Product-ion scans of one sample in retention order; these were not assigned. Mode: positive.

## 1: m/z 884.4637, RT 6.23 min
866.405:754  852.376:771  848.404:610  848.363:813  840.415:712  838.415:593  665.286:678  621.289:822  603.281:661  511.189:712  447.209:712  383.068:627  376.096:585  367.153:635  309.112:703  277.084:1000  188.153:602  135.023:585

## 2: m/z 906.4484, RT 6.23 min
904.489:433  904.414:440  888.370:1000  886.446:461  875.342:411  874.347:482  870.343:511  848.347:631  845.380:496  805.328:674  706.290:411  705.278:617  632.240:496  631.234:674  381.308:454  365.194:362  316.163:369  259.165:362

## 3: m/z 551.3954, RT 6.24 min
549.332:903  548.327:1000  506.334:318  505.707:331  465.249:338  464.199:331  404.153:318  350.176:325  339.062:325  321.177:604  315.184:312  295.099:331  288.921:370  257.042:351  210.149:506  199.096:468  188.066:565  186.096:610

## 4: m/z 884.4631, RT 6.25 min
882.431:524  867.385:636  866.386:824  852.366:695  838.403:775  836.360:465  834.368:1000  816.354:556  795.330:444  665.278:449  647.270:492  607.234:438  511.194:524  493.170:513  479.164:470  335.127:423  317.119:599  172.026:497

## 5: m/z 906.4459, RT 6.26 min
904.411:623  902.438:544  902.392:561  889.362:535  888.357:842  874.346:605  849.341:518  845.380:868  844.379:666  805.341:1000  705.274:544  633.228:544  631.241:719  361.194:632  263.168:482  230.131:465  163.110:482  109.100:509

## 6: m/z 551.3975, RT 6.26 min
549.331:368  548.330:1000  548.269:223  544.364:242  539.020:284  504.196:307  467.153:288  465.244:405  421.233:274  368.204:246  362.200:223  349.176:381  322.190:223  233.117:223  216.095:223  205.123:265  185.150:246  170.108:219

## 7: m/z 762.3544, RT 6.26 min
760.320:679  748.431:547  745.288:472  744.286:594  742.358:1000  741.347:623  740.346:698  718.276:575  608.313:792  595.697:538  567.161:566  480.048:528  451.209:642  288.164:528  249.085:519  242.125:491  187.134:509  125.097:491

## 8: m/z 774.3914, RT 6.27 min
772.486:503  772.372:576  772.308:467  771.483:1000  757.332:370  756.360:370  756.335:352  755.385:533  754.389:788  753.384:376  650.722:394  619.265:533  616.241:364  462.165:424  210.113:782  208.132:339  166.089:376  122.104:352

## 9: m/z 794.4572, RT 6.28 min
792.381:115  780.388:137  779.387:244  778.385:354  777.393:487  776.385:1000  775.369:78  628.288:72  428.192:75  392.225:121  366.235:89  354.122:120  346.217:85  299.166:83  282.149:69  277.148:76  246.141:83  116.071:164

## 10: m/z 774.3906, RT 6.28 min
772.490:615  772.378:373  772.331:468  771.479:1000  771.378:491  770.388:397  763.289:355  756.396:349  756.328:651  755.367:397  754.382:834  753.386:586  679.280:479  574.238:450  462.171:669  383.195:408  210.107:462  160.007:355

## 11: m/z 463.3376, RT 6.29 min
461.279:750  457.309:706  444.843:824  429.306:691  424.184:868  421.684:691  406.172:1000  390.844:765  385.168:676  378.187:706  363.667:676  356.204:721  306.090:691  272.123:765  255.008:735  149.133:779  146.025:912  108.052:706

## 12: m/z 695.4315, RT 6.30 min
692.394:188  682.306:215  681.326:188  680.333:250  557.257:193  556.257:204  549.313:802  548.310:1000  547.319:196  497.738:193  451.255:342  446.206:312  434.244:394  433.246:541  290.170:245  288.917:261  281.124:198  222.186:185

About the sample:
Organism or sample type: Cyanobacteria
Mass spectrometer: maXis
Preparation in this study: Cyanobacterial extracts fractionated in 96-well plates, analyzed by LC-ESI-qToF MS/MS on a maXis instrument.
Method: LC-ESI-qToF MS/MS, maXis
Project: Cyanobacteria
Accession: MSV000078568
